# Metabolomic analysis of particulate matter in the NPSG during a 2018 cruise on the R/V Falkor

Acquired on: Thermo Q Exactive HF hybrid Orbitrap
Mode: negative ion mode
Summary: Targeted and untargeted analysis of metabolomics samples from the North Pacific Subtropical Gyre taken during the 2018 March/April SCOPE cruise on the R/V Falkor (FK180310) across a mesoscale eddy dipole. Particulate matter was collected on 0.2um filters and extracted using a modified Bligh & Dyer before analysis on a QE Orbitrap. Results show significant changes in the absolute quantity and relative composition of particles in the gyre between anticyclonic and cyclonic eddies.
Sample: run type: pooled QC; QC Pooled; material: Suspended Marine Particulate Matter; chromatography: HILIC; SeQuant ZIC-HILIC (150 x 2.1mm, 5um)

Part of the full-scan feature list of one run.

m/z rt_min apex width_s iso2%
180.958 0.20 7.3e5 44 -
60.983 0.25 1.0e6 9 -
60.967 0.25 6.4e5 12 -
255.233 0.30 1.6e6 434 -
60.870 0.30 6.5e5 10 -
61.115 0.30 6.5e5 12 -
116.928 0.36 1.6e6 36 -
106.040 0.41 6.8e6 7 -
107.035 0.41 1.8e6 7 -
65.013 0.41 1.1e6 5 -
91.029 0.41 1.1e6 7 -
145.051 0.41 7.8e5 10 -
82.029 0.41 7.0e5 4 -
82.040 0.41 6.8e5 7 -
132.056 0.46 1.2e6 10 -
76.969 0.49 1.1e6 472 -
248.973 0.52 3.6e7 489 -
60.983 0.52 1.2e6 16 -
249.977 0.60 9.4e5 100 -
62.996 0.64 6.5e6 488 -
60.983 0.67 1.2e6 8 -
114.935 0.67 6.6e5 20 -
61.995 0.72 8.8e6 488 -
61.017 0.72 7.2e5 5 -
61.001 0.75 1.2e6 67 -
114.935 0.80 6.6e5 11 -
60.870 0.82 6.5e5 17 -
60.983 0.88 1.2e6 18 -
106.040 0.90 8.5e6 5 -
107.035 0.90 2.6e6 4 -
132.056 0.90 1.5e6 5 -
91.029 0.90 9.1e5 5 -
145.051 0.90 8.7e5 4 -
120.056 0.90 7.6e5 5 -
131.035 0.90 7.4e5 6 -
334.897 0.93 1.1e6 33 -
122.967 0.94 3.2e6 27 -
400.868 0.94 9.7e5 33 -
61.115 0.94 7.0e5 25 -
294.904 0.96 1.4e6 39 -
162.959 0.97 4.1e6 42 -
228.932 0.97 3.4e6 38 -
61.996 0.97 8.9e5 479 -
61.001 0.99 9.3e5 6 -
60.967 1.02 7.8e5 5 -
114.935 1.04 6.7e5 6 -
60.992 1.05 5.7e8 488 -
60.983 1.14 1.1e6 5 -
100.985 1.16 2.3e6 57 -
106.040 1.22 5.5e6 5 -
83.024 1.22 2.0e6 5 -
107.035 1.22 1.9e6 5 -
109.040 1.22 1.3e6 4 -
132.056 1.22 8.7e5 5 -
91.029 1.22 7.4e5 11 -
65.013 1.22 7.0e5 5 -
114.935 1.22 6.3e5 5 -
60.983 1.40 1.1e6 8 -
199.170 1.42 8.5e5 401 -
83.024 1.43 2.4e6 8 -
60.967 1.43 8.9e5 10 -
82.040 1.43 7.4e5 6 -
92.024 1.43 7.0e5 6 -
61.002 1.43 6.5e5 4 -
60.870 1.45 6.7e5 8 -
106.040 1.46 8.7e6 6 -
107.035 1.46 2.4e6 8 -
109.040 1.46 1.7e6 8 -
132.056 1.46 1.2e6 9 -
91.029 1.46 1.0e6 9 -
145.051 1.46 1.0e6 6 -
65.013 1.46 9.6e5 7 -
122.967 1.49 2.4e6 42 -
61.017 1.56 7.1e5 7 -
60.982 1.65 7.8e5 9 -
157.123 1.66 1.3e6 11 -
60.983 1.70 1.1e6 27 -
100.985 1.78 1.5e6 7 -
114.935 1.79 6.4e5 17 -
107.035 1.88 1.8e6 10 -
61.001 1.88 9.9e5 9 -
100.985 1.91 1.2e6 7 -
91.029 1.93 6.5e5 11 -
60.967 1.98 8.1e5 11 -
215.092 1.98 6.5e5 414 -
61.001 1.99 1.2e6 18 -
100.985 2.01 1.3e6 105 -
115.075 2.02 1.0e6 7 -
277.130 2.04 1.4e6 26 -
60.983 2.04 1.2e6 5 -
289.130 2.04 8.6e5 28 -
203.092 2.07 7.5e5 13 -
61.001 2.08 9.5e5 7 -
140.965 2.10 7.8e5 104 -
60.983 2.11 9.6e5 5 -
205.072 2.11 9.4e5 69 -
173.045 2.14 7.4e5 242 -
166.054 2.14 6.7e5 454 -
132.056 2.19 8.7e5 10 -
161.081 2.22 8.4e5 92 -
90.970 2.23 7.5e5 50 -
74.993 2.27 2.0e6 145 -
60.983 2.27 1.1e6 19 -
61.987 2.30 2.3e6 17 -
106.040 2.36 5.0e6 8 -
107.035 2.36 1.5e6 7 -
109.040 2.36 1.0e6 10 -
132.056 2.36 8.5e5 8 -
91.029 2.36 6.8e5 10 -
91.021 2.37 1.1e6 27 -
60.983 2.40 1.1e6 16 -
60.983 2.62 1.2e6 14 -
114.935 2.65 6.9e5 26 -
129.060 2.70 1.0e6 22 -
60.983 2.74 9.7e5 8 -
106.040 2.85 3.2e6 8 -
107.035 2.85 1.1e6 5 -
156.012 2.86 2.1e6 479 -
60.983 2.88 1.0e6 10 -
61.987 3.00 1.8e6 34 -
60.983 3.05 1.1e6 14 -
60.967 3.06 6.8e5 7 -
337.907 3.12 1.9e6 63 -
339.905 3.12 9.0e5 71 -
114.935 3.14 9.3e5 43 -
106.040 3.17 5.5e6 12 -
83.024 3.17 2.1e6 5 -
109.040 3.17 1.4e6 7 -
82.040 3.17 6.9e5 5 -
115.026 3.31 1.0e6 15 -
114.019 3.32 6.9e5 14 -
61.001 3.35 1.2e6 41 -
107.035 3.41 1.1e6 11 -
132.056 3.41 7.8e5 28 -
60.983 3.43 1.0e6 24 -
259.119 3.47 8.6e5 278 -
60.870 3.60 6.6e5 5 -
107.035 3.63 1.1e6 17 -
60.983 3.72 1.1e6 8 -
136.040 3.81 1.5e6 17 -
61.115 3.81 7.1e5 32 -
60.983 3.90 1.0e6 21 -
60.983 3.99 1.1e6 4 -
61.987 4.05 2.1e6 79 -
80.964 4.22 6.4e5 21 -
61.001 4.23 6.8e5 7 -
106.040 4.26 6.9e6 8 -
107.035 4.26 2.3e6 7 -
83.024 4.26 2.2e6 8 -
109.040 4.26 1.7e6 7 -
132.056 4.26 1.4e6 5 -
145.051 4.26 1.0e6 5 -
91.029 4.26 1.0e6 8 -
92.024 4.26 7.6e5 5 -
65.013 4.26 6.8e5 5 -
82.040 4.26 6.6e5 5 -
114.935 4.39 6.5e5 17 -
60.983 4.43 1.2e6 16 -
74.993 4.45 1.4e6 7 -
61.987 4.46 1.9e6 4 -
61.987 4.55 6.7e6 4 -
61.001 4.57 8.2e5 5 -
60.983 4.58 1.1e6 13 -
106.040 4.60 6.5e6 10 -
83.024 4.60 2.1e6 5 -
107.035 4.60 2.0e6 10 -
109.040 4.60 1.5e6 8 -
132.056 4.60 9.9e5 13 -
91.029 4.60 9.4e5 9 -
61.115 4.63 7.3e5 14 -
60.870 4.63 6.9e5 14 -
61.987 4.64 9.1e6 8 -
74.993 4.64 1.4e6 18 -
61.001 4.66 1.3e6 74 -
283.265 4.72 1.5e6 410 -
126.904 4.80 1.5e6 19 -
60.967 4.80 6.5e5 9 -
106.040 4.89 4.7e6 7 -
107.035 4.89 1.4e6 6 -
132.056 4.89 1.0e6 7 -
94.980 4.93 7.5e6 478 -
61.017 4.98 6.5e5 17 -
74.993 5.02 1.6e6 25 -
89.023 5.02 9.6e5 32 -
61.987 5.12 3.5e6 10 -
60.967 5.16 7.1e5 11 -
60.983 5.21 1.1e6 12 -
114.935 5.21 6.8e5 170 -
61.001 5.22 7.8e5 5 -
60.983 5.36 1.2e6 15 -
60.967 5.45 6.4e5 19 -
161.081 5.48 6.7e5 290 -
61.001 5.50 1.1e6 6 -
83.024 5.51 1.5e6 13 -
60.983 5.54 1.1e6 6 -
61.115 5.56 6.9e5 14 -
60.870 5.56 6.7e5 7 -
60.983 5.61 1.0e6 7 -
60.982 5.66 8.7e5 6 -
107.035 5.73 1.2e6 9 -
